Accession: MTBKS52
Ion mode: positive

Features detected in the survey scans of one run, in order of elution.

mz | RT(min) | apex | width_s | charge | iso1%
113.016 | 9.43 | 1.2e1 | 4 | - | -
114.018 | 9.43 | 4.1e0 | 4 | - | -
115.968 | 9.44 | 2.2e1 | 38 | - | -
112.523 | 9.44 | 1.0e1 | 3 | - | -
100.012 | 9.45 | 7.1e0 | 5 | - | -
111.520 | 9.47 | 1.3e1 | 5 | - | -
157.003 | 9.47 | 6.1e0 | 5 | - | -
107.082 | 9.47 | 4.1e0 | 5 | - | -
139.990 | 9.48 | 3.0e1 | 6 | - | -
241.885 | 9.48 | 2.1e1 | 7 | - | -
139.995 | 9.49 | 2.5e1 | 4 | - | -
125.978 | 9.49 | 9.1e0 | 7 | - | -
110.019 | 9.50 | 2.9e1 | 4 | - | -
201.011 | 9.50 | 2.7e1 | 6 | - | -
101.083 | 9.50 | 6.1e0 | 4 | - | -
159.971 | 9.51 | 9.6e0 | 8 | - | -
138.986 | 9.51 | 7.3e0 | 3 | - | -
110.524 | 9.52 | 5.1e0 | 4 | - | -
145.966 | 9.52 | 5.0e0 | 5 | - | -
171.989 | 9.53 | 1.1e1 | 4 | - | -
130.974 | 9.54 | 3.3e1 | 3 | - | -
158.004 | 9.54 | 1.0e1 | 5 | - | -
112.519 | 9.54 | 9.1e0 | 3 | - | -
130.009 | 9.54 | 8.1e0 | 5 | - | -
102.031 | 9.54 | 4.1e0 | 4 | - | -
158.012 | 9.55 | 6.5e0 | 4 | - | -
102.094 | 9.56 | 2.3e1 | 11 | - | -
111.987 | 9.56 | 1.5e1 | 5 | - | -
242.900 | 9.56 | 6.1e0 | 3 | - | -
139.029 | 9.56 | 5.1e0 | 4 | - | -
100.016 | 9.58 | 1.0e1 | 3 | - | -
137.988 | 9.60 | 6.1e0 | 5 | - | -
100.510 | 9.61 | 3.0e1 | 26 | - | -
185.991 | 9.62 | 1.5e1 | 4 | - | -
102.036 | 9.62 | 4.8e0 | 6 | - | -
142.974 | 9.64 | 1.1e1 | 5 | - | -
128.035 | 9.64 | 7.1e0 | 4 | - | -
129.954 | 9.64 | 4.1e0 | 8 | - | -
201.012 | 9.65 | 3.2e1 | 11 | - | -
303.891 | 9.65 | 1.0e1 | 4 | - | -
169.979 | 9.67 | 1.3e1 | 4 | - | -
153.013 | 9.67 | 8.4e0 | 2 | - | -
137.997 | 9.67 | 5.1e0 | 4 | - | -
100.016 | 9.67 | 6.1e0 | 4 | - | -
101.511 | 9.67 | 4.3e0 | 3 | - | -
102.031 | 9.67 | 4.1e0 | 4 | - | -
128.955 | 9.68 | 4.4e1 | 17 | - | -
186.966 | 9.68 | 3.9e1 | 9 | - | -
111.985 | 9.68 | 1.6e1 | 4 | - | -
145.959 | 9.68 | 1.4e1 | 10 | - | -
125.963 | 9.68 | 7.1e0 | 7 | - | -
109.520 | 9.68 | 6.1e0 | 7 | - | -
149.027 | 9.68 | 6.1e0 | 4 | - | -
184.991 | 9.69 | 2.0e1 | 3 | - | -
108.021 | 9.69 | 4.1e0 | 4 | - | -
321.886 | 9.71 | 5.7e0 | 3 | - | -
114.017 | 9.72 | 4.1e0 | 3 | - | -
182.986 | 9.72 | 3.3e1 | 3 | - | -
102.015 | 9.72 | 7.4e0 | 2 | - | -
184.986 | 9.73 | 1.9e1 | 4 | - | -
144.986 | 9.73 | 7.9e0 | 3 | - | -
153.983 | 9.74 | 6.1e0 | 4 | - | -
102.129 | 9.74 | 5.5e0 | 6 | - | -
140.999 | 9.75 | 1.3e1 | 7 | - | -
183.083 | 9.75 | 1.1e1 | 6 | - | -
258.894 | 9.75 | 1.0e1 | 4 | - | -
130.970 | 9.76 | 3.9e1 | 52 | - | -
100.513 | 9.76 | 2.4e1 | 3 | - | -
114.973 | 9.77 | 1.0e1 | 5 | - | -
145.927 | 9.77 | 9.1e0 | 6 | - | -
101.068 | 9.77 | 6.1e0 | 4 | - | -
158.006 | 9.78 | 1.0e1 | 5 | - | -
223.984 | 9.78 | 6.1e0 | 4 | - | -
185.993 | 9.78 | 1.7e1 | 7 | - | -
112.520 | 9.78 | 1.0e1 | 14 | - | -
143.965 | 9.79 | 2.0e1 | 15 | - | -
171.998 | 9.79 | 8.1e0 | 3 | - | -
159.974 | 9.80 | 1.2e1 | 5 | - | -
125.966 | 9.80 | 8.1e0 | 3 | - | -
114.981 | 9.80 | 7.7e0 | 6 | - | -
146.982 | 9.80 | 4.1e0 | 4 | - | -
111.984 | 9.81 | 1.7e1 | 6 | - | -
169.978 | 9.82 | 1.5e1 | 8 | - | -
165.988 | 9.83 | 1.0e1 | 5 | - | -
101.076 | 9.83 | 1.0e1 | 5 | - | -
100.013 | 9.83 | 7.9e0 | 8 | - | -
101.508 | 9.83 | 5.1e0 | 4 | - | -
243.888 | 9.83 | 8.1e0 | 6 | - | -
102.129 | 9.83 | 7.1e0 | 6 | - | -
157.999 | 9.84 | 8.1e0 | 2 | - | -
182.986 | 9.85 | 3.5e1 | 7 | - | -
142.967 | 9.85 | 1.3e1 | 12 | - | -
124.959 | 9.86 | 5.1e0 | 5 | - | -
139.989 | 9.88 | 2.7e1 | 12 | - | -
185.988 | 9.89 | 1.2e1 | 5 | - | -
144.984 | 9.89 | 7.5e0 | 4 | - | -
116.973 | 9.89 | 5.1e0 | 5 | - | -
111.522 | 9.90 | 1.9e1 | 18 | - | -
254.923 | 9.90 | 4.1e0 | 8 | - | -
201.007 | 9.91 | 2.2e1 | 4 | - | -
145.960 | 9.92 | 1.3e1 | 5 | - | -
113.018 | 9.93 | 9.1e0 | 7 | - | -
182.985 | 9.95 | 2.6e1 | 2 | - | -
416.209 | 9.95 | 8.2e0 | 4 | - | -
446.257 | 9.96 | 1.9e1 | 4 | - | -
163.993 | 9.96 | 8.0e0 | 5 | - | -
143.965 | 9.97 | 1.8e1 | 4 | - | -
169.988 | 9.97 | 1.2e1 | 4 | - | -
101.086 | 9.97 | 4.1e0 | 3 | - | -
415.222 | 9.98 | 2.5e1 | 5 | - | -
114.973 | 9.98 | 6.7e0 | 7 | - | -
101.018 | 9.98 | 4.1e0 | 4 | - | -
128.954 | 10.00 | 3.8e1 | 15 | - | -
100.012 | 10.00 | 7.1e0 | 6 | - | -
110.523 | 10.01 | 7.1e0 | 5 | - | -
337.238 | 10.02 | 1.1e1 | 3 | - | -
101.008 | 10.02 | 5.1e0 | 4 | - | -
153.011 | 10.02 | 5.1e0 | 8 | - | -
102.010 | 10.03 | 5.1e0 | 4 | - | -
201.013 | 10.04 | 2.5e1 | 17 | - | -
111.525 | 10.04 | 1.7e1 | 8 | - | -
102.126 | 10.05 | 5.3e0 | 6 | - | -
149.041 | 10.05 | 5.1e0 | 4 | - | -
163.991 | 10.05 | 4.1e0 | 4 | - | -
125.964 | 10.05 | 6.1e0 | 5 | - | -
102.511 | 10.05 | 4.1e0 | 3 | - | -
102.095 | 10.06 | 2.1e1 | 14 | - | -
243.889 | 10.06 | 1.4e1 | 2 | - | -
135.124 | 10.06 | 6.1e0 | 4 | - | -
117.959 | 10.07 | 1.0e1 | 4 | - | -
153.978 | 10.07 | 7.1e0 | 4 | - | -
171.997 | 10.09 | 7.1e0 | 6 | - | -
114.979 | 10.09 | 6.4e0 | 5 | - | -
114.973 | 10.10 | 8.1e0 | 6 | - | -
138.979 | 10.10 | 8.1e0 | 5 | - | -
146.977 | 10.10 | 5.9e0 | 6 | - | -
113.018 | 10.11 | 1.2e1 | 2 | - | -
107.073 | 10.11 | 4.1e0 | 3 | - | -
165.993 | 10.11 | 8.7e0 | 4 | - | -
111.981 | 10.12 | 1.7e1 | 3 | - | -
183.996 | 10.12 | 5.1e0 | 4 | - | -
415.214 | 10.13 | 2.4e1 | 5 | - | -
297.251 | 10.13 | 7.2e0 | 4 | - | -
139.991 | 10.14 | 2.6e1 | 12 | - | -
346.295 | 10.14 | 2.4e1 | 4 | - | -
101.074 | 10.14 | 1.3e1 | 6 | - | -
130.972 | 10.15 | 2.6e1 | 6 | 1 | 8
109.518 | 10.15 | 5.1e0 | 3 | - | -
191.183 | 10.16 | 7.1e0 | 6 | - | -
159.965 | 10.16 | 9.6e0 | 3 | - | -
117.962 | 10.17 | 1.3e1 | 5 | - | -
110.522 | 10.17 | 6.1e0 | 7 | - | -
128.956 | 10.18 | 4.0e1 | 16 | - | -
130.972 | 10.18 | 2.6e1 | 6 | - | -
446.261 | 10.18 | 1.4e1 | 5 | - | -
677.383 | 10.20 | 1.0e1 | 4 | - | -
353.276 | 10.21 | 4.1e1 | 6 | - | -
145.966 | 10.22 | 6.8e0 | 6 | - | -
102.035 | 10.22 | 5.1e0 | 4 | - | -
154.999 | 10.23 | 3.2e1 | 9 | - | -
354.278 | 10.23 | 1.4e1 | 6 | - | -
731.263 | 10.23 | 1.1e1 | 4 | - | -
145.929 | 10.23 | 8.1e0 | 5 | - | -
163.997 | 10.23 | 4.1e0 | 3 | - | -
730.284 | 10.24 | 2.2e1 | 10 | - | -
111.987 | 10.24 | 1.6e1 | 4 | - | -
137.969 | 10.24 | 6.1e0 | 5 | - | -
111.524 | 10.25 | 2.3e1 | 3 | - | -
659.361 | 10.25 | 1.5e1 | 5 | - | -
112.959 | 10.25 | 1.3e1 | 11 | - | -
113.017 | 10.25 | 1.3e1 | 9 | - | -
100.962 | 10.25 | 5.8e0 | 3 | - | -
694.386 | 10.27 | 1.9e1 | 9 | 1 | 32
699.366 | 10.27 | 1.6e1 | 4 | - | -
261.225 | 10.27 | 1.2e1 | 5 | - | -
376.293 | 10.27 | 5.1e0 | 7 | - | -
110.021 | 10.28 | 3.8e1 | 62 | - | -
277.229 | 10.29 | 6.1e0 | 2 | - | -
354.271 | 10.30 | 1.2e1 | 5 | - | -
114.976 | 10.30 | 1.1e1 | 5 | - | -
295.221 | 10.31 | 4.1e0 | 4 | - | -
159.964 | 10.32 | 1.2e1 | 4 | - | -
101.507 | 10.32 | 4.1e0 | 7 | - | -
130.971 | 10.33 | 3.1e1 | 3 | - | -
186.964 | 10.33 | 2.5e1 | 9 | - | -
111.984 | 10.33 | 1.8e1 | 3 | - | -
111.519 | 10.33 | 1.8e1 | 4 | - | -
145.933 | 10.33 | 6.8e0 | 3 | - | -
183.961 | 10.33 | 5.1e0 | 4 | - | -
169.980 | 10.33 | 1.4e1 | 7 | - | -
111.524 | 10.35 | 2.5e1 | 6 | - | -
241.893 | 10.35 | 1.3e1 | 3 | - | -
143.964 | 10.36 | 2.4e1 | 14 | - | -
101.073 | 10.36 | 9.0e0 | 3 | - | -
185.987 | 10.36 | 8.1e0 | 7 | - | -
476.286 | 10.37 | 3.8e1 | 7 | - | -
110.019 | 10.37 | 2.9e1 | 5 | - | -
145.963 | 10.37 | 8.1e0 | 5 | - | -
107.072 | 10.38 | 4.5e0 | 6 | - | -
130.967 | 10.38 | 3.1e1 | 6 | - | -
182.989 | 10.38 | 2.8e1 | 3 | - | -
110.524 | 10.38 | 6.8e0 | 5 | - | -
114.970 | 10.38 | 6.1e0 | 4 | - | -
137.967 | 10.38 | 6.1e0 | 7 | - | -
415.211 | 10.38 | 4.1e0 | 4 | - | -
154.999 | 10.40 | 2.8e1 | 5 | - | -
115.968 | 10.41 | 2.5e1 | 34 | - | -
165.991 | 10.41 | 1.1e1 | 4 | - | -
731.285 | 10.42 | 1.5e1 | 3 | - | -
282.908 | 10.43 | 6.1e0 | 6 | - | -
128.954 | 10.43 | 3.2e1 | 6 | - | -
730.296 | 10.44 | 3.4e1 | 4 | - | -
201.014 | 10.44 | 2.4e1 | 3 | - | -
346.295 | 10.44 | 1.2e1 | 4 | - | -
113.016 | 10.44 | 1.0e1 | 6 | - | -
169.982 | 10.45 | 1.0e1 | 5 | - | -
110.521 | 10.45 | 9.1e0 | 3 | - | -
110.021 | 10.46 | 3.9e1 | 16 | - | -
699.358 | 10.46 | 3.6e1 | 11 | 1 | 50
354.281 | 10.46 | 2.7e1 | 5 | - | -
159.968 | 10.46 | 7.6e0 | 4 | - | -
335.258 | 10.47 | 2.1e1 | 3 | - | -
660.379 | 10.47 | 7.1e0 | 4 | - | -
659.365 | 10.48 | 1.8e1 | 8 | - | -
694.404 | 10.49 | 4.2e1 | 11 | - | -
185.984 | 10.49 | 7.8e0 | 3 | - | -
368.319 | 10.49 | 4.1e0 | 3 | - | -
730.289 | 10.50 | 4.1e1 | 4 | - | -
261.232 | 10.50 | 2.2e1 | 3 | - | -
497.312 | 10.50 | 1.9e1 | 3 | - | -
101.512 | 10.50 | 8.1e0 | 7 | - | -
140.951 | 10.50 | 5.1e0 | 4 | - | -
101.011 | 10.51 | 4.1e0 | 3 | - | -
184.991 | 10.52 | 2.6e1 | 6 | - | -
158.008 | 10.52 | 1.1e1 | 3 | - | -
165.985 | 10.52 | 7.5e0 | 5 | - | -
107.074 | 10.53 | 4.1e0 | 4 | - | -
102.032 | 10.54 | 8.1e0 | 4 | - | -
185.991 | 10.56 | 1.0e1 | 6 | - | -
492.273 | 10.57 | 1.9e1 | 4 | - | -
335.264 | 10.58 | 2.7e1 | 6 | - | -
154.999 | 10.59 | 3.4e1 | 8 | - | -
139.990 | 10.60 | 3.3e1 | 10 | - | -
354.283 | 10.60 | 1.5e1 | 6 | - | -
124.959 | 10.60 | 5.1e0 | 4 | - | -
102.036 | 10.60 | 5.1e0 | 5 | - | -
158.969 | 10.60 | 4.3e1 | 4 | - | -
143.964 | 10.60 | 2.4e1 | 6 | - | -
201.018 | 10.60 | 1.8e1 | 3 | - | -
100.013 | 10.60 | 9.1e0 | 7 | - | -
101.016 | 10.60 | 5.1e0 | 4 | - | -
130.973 | 10.61 | 2.4e1 | 8 | - | -
516.292 | 10.61 | 5.1e0 | 2 | - | -
142.998 | 10.62 | 6.0e0 | 3 | - | -
336.265 | 10.62 | 4.1e0 | 5 | - | -
107.071 | 10.63 | 4.1e0 | 4 | - | -
169.980 | 10.64 | 1.3e1 | 6 | - | -
110.518 | 10.64 | 7.1e0 | 3 | - | -
492.286 | 10.65 | 2.0e1 | 3 | - | -
223.997 | 10.65 | 9.0e0 | 5 | - | -
102.126 | 10.65 | 6.5e0 | 4 | - | -
241.891 | 10.66 | 2.9e1 | 4 | - | -
477.292 | 10.67 | 1.5e1 | 5 | - | -
520.128 | 10.67 | 4.4e0 | 4 | - | -
141.001 | 10.68 | 1.7e1 | 7 | - | -
117.964 | 10.68 | 8.1e0 | 6 | - | -
110.521 | 10.68 | 4.1e0 | 4 | - | -
182.988 | 10.69 | 3.7e1 | 6 | - | -
144.994 | 10.69 | 6.1e0 | 4 | - | -
258.886 | 10.70 | 8.1e0 | 6 | - | -
155.001 | 10.71 | 3.0e1 | 3 | - | -
354.275 | 10.71 | 1.6e1 | 4 | - | -
109.519 | 10.71 | 4.1e0 | 6 | - | -
156.995 | 10.72 | 7.1e0 | 4 | - | -
694.402 | 10.74 | 2.1e1 | 5 | - | -
335.257 | 10.75 | 1.3e1 | 3 | - | -
100.015 | 10.75 | 1.0e1 | 11 | - | -
112.521 | 10.76 | 1.7e1 | 24 | - | -
142.965 | 10.76 | 1.2e1 | 8 | - | -
354.284 | 10.76 | 1.2e1 | 3 | - | -
595.277 | 10.76 | 6.1e0 | 4 | - | -
182.984 | 10.77 | 3.9e1 | 7 | - | -
110.517 | 10.77 | 7.1e0 | 4 | - | -
107.073 | 10.77 | 6.1e0 | 5 | - | -
143.961 | 10.78 | 2.4e1 | 4 | - | -
110.527 | 10.79 | 6.1e0 | 5 | - | -
163.987 | 10.79 | 4.1e0 | 3 | - | -
201.014 | 10.81 | 2.8e1 | 4 | - | -
143.966 | 10.81 | 2.3e1 | 5 | - | -
101.008 | 10.81 | 1.1e1 | 3 | - | -
137.987 | 10.81 | 5.1e0 | 4 | - | -
130.969 | 10.82 | 2.4e1 | 9 | - | -
102.095 | 10.82 | 1.5e1 | 11 | - | -
144.986 | 10.83 | 6.1e0 | 5 | - | -
277.220 | 10.85 | 4.3e1 | 6 | - | -
113.019 | 10.85 | 1.3e1 | 7 | - | -
139.989 | 10.87 | 3.3e1 | 11 | - | -
153.966 | 10.87 | 6.1e0 | 3 | - | -
146.983 | 10.88 | 6.1e0 | 6 | - | -
128.956 | 10.90 | 3.8e1 | 21 | - | -
452.263 | 10.90 | 5.1e0 | 3 | - | -
202.021 | 10.90 | 4.1e0 | 4 | - | -
169.982 | 10.91 | 1.4e1 | 4 | - | -
185.989 | 10.91 | 1.2e1 | 4 | - | -
111.523 | 10.92 | 2.8e1 | 30 | - | -
101.076 | 10.92 | 1.0e1 | 5 | - | -
115.968 | 10.95 | 2.9e1 | 8 | - | -
101.070 | 10.95 | 4.7e0 | 3 | - | -
101.506 | 10.95 | 4.1e0 | 5 | - | -
201.009 | 10.96 | 2.8e1 | 5 | - | -
278.223 | 10.96 | 1.3e1 | 5 | - | -
102.091 | 10.98 | 1.2e1 | 6 | - | -
100.014 | 10.98 | 1.2e1 | 6 | - | -
124.965 | 10.98 | 7.1e0 | 3 | - | -
313.906 | 10.98 | 4.6e0 | 9 | - | -
139.992 | 10.99 | 3.1e1 | 3 | - | -
155.003 | 10.99 | 2.5e1 | 5 | - | -
527.229 | 10.99 | 8.1e0 | 4 | - | -
128.956 | 11.00 | 3.1e1 | 11 | - | -
140.999 | 11.00 | 1.8e1 | 6 | - | -
117.961 | 11.02 | 1.3e1 | 6 | - | -
130.970 | 11.04 | 2.2e1 | 14 | - | -
153.984 | 11.04 | 6.5e0 | 5 | - | -
143.966 | 11.04 | 3.1e1 | 8 | - | -
184.991 | 11.04 | 2.3e1 | 2 | - | -
245.882 | 11.04 | 6.1e0 | 3 | - | -
185.984 | 11.05 | 1.0e1 | 6 | - | -
101.505 | 11.06 | 6.1e0 | 3 | - | -
182.985 | 11.09 | 3.2e1 | 6 | - | -
140.960 | 11.09 | 1.3e1 | 4 | - | -
579.280 | 11.09 | 4.3e1 | 4 | - | -
139.995 | 11.09 | 3.8e1 | 6 | - | -
142.979 | 11.09 | 1.2e1 | 3 | - | -
634.213 | 11.09 | 1.0e1 | 5 | - | -
138.983 | 11.09 | 8.1e0 | 3 | - | -
102.133 | 11.09 | 5.9e0 | 4 | - | -
115.967 | 11.11 | 2.5e1 | 14 | - | -
101.076 | 11.11 | 8.1e0 | 5 | - | -
282.222 | 11.11 | 4.1e0 | 6 | - | -
479.300 | 11.12 | 2.9e1 | 5 | - | -
144.993 | 11.12 | 6.1e0 | 4 | - | -
201.013 | 11.13 | 2.0e1 | 13 | - | -
111.986 | 11.13 | 1.3e1 | 5 | - | -
213.903 | 11.13 | 6.1e0 | 6 | - | -
128.954 | 11.14 | 3.0e1 | 6 | - | -
201.011 | 11.14 | 2.3e1 | 5 | - | -
100.013 | 11.14 | 1.0e1 | 7 | - | -
596.301 | 11.14 | 8.1e0 | 5 | - | -
110.021 | 11.15 | 3.9e1 | 33 | - | -
102.094 | 11.15 | 1.4e1 | 11 | - | -
619.265 | 11.15 | 9.1e0 | 6 | - | -
632.203 | 11.15 | 7.1e0 | 6 | - | -
163.988 | 11.15 | 5.1e0 | 5 | - | -
154.996 | 11.16 | 2.9e1 | 6 | - | -
494.322 | 11.16 | 5.1e0 | 4 | - | -
100.962 | 11.16 | 4.1e0 | 4 | - | -
143.964 | 11.17 | 2.1e1 | 4 | - | -
113.017 | 11.17 | 1.6e1 | 7 | - | -
110.521 | 11.17 | 7.1e0 | 8 | - | -
619.265 | 11.18 | 9.1e0 | 6 | - | -
479.304 | 11.20 | 2.4e1 | 5 | - | -
241.886 | 11.20 | 1.6e1 | 4 | - | -
505.260 | 11.20 | 1.2e1 | 5 | - | -
101.511 | 11.20 | 1.0e1 | 3 | - | -
107.072 | 11.20 | 4.1e0 | 5 | - | -
146.982 | 11.20 | 5.1e0 | 4 | - | -
158.008 | 11.20 | 4.1e0 | 4 | - | -
113.020 | 11.21 | 1.5e1 | 6 | - | -
100.013 | 11.21 | 1.0e1 | 7 | - | -
568.229 | 11.22 | 6.1e0 | 4 | - | -
165.987 | 11.23 | 1.2e1 | 3 | - | -
313.917 | 11.23 | 8.1e0 | 3 | - | -
147.969 | 11.23 | 5.1e0 | 5 | - | -
184.988 | 11.24 | 3.2e1 | 11 | - | -
633.198 | 11.24 | 1.0e1 | 5 | - | -
142.962 | 11.24 | 7.1e0 | 4 | - | -
142.995 | 11.24 | 7.1e0 | 6 | - | -
213.887 | 11.24 | 5.1e0 | 4 | - | -
101.009 | 11.24 | 4.1e0 | 3 | - | -
353.273 | 11.25 | 3.2e1 | 5 | - | -
100.016 | 11.25 | 1.2e1 | 5 | - | -
282.915 | 11.25 | 5.1e0 | 6 | - | -
125.971 | 11.25 | 4.1e0 | 5 | - | -
143.960 | 11.26 | 2.8e1 | 7 | - | -
156.988 | 11.26 | 7.1e0 | 5 | - | -
183.989 | 11.26 | 5.1e0 | 4 | - | -
101.075 | 11.26 | 1.5e1 | 5 | - | -
159.967 | 11.27 | 7.1e0 | 5 | - | -
469.241 | 11.28 | 3.1e1 | 3 | - | -
169.974 | 11.28 | 7.1e0 | 7 | - | -
128.958 | 11.29 | 2.7e1 | 11 | - | -
112.965 | 11.29 | 1.2e1 | 5 | - | -
358.810 | 11.30 | 4.1e0 | 3 | - | -
182.987 | 11.31 | 3.2e1 | 5 | - | -
101.072 | 11.31 | 1.3e1 | 3 | - | -
185.989 | 11.33 | 1.2e1 | 8 | - | -
101.510 | 11.33 | 7.1e0 | 4 | - | -
101.008 | 11.33 | 5.1e0 | 4 | - | -
507.272 | 11.35 | 1.6e1 | 7 | - | -
113.015 | 11.35 | 1.4e1 | 8 | - | -
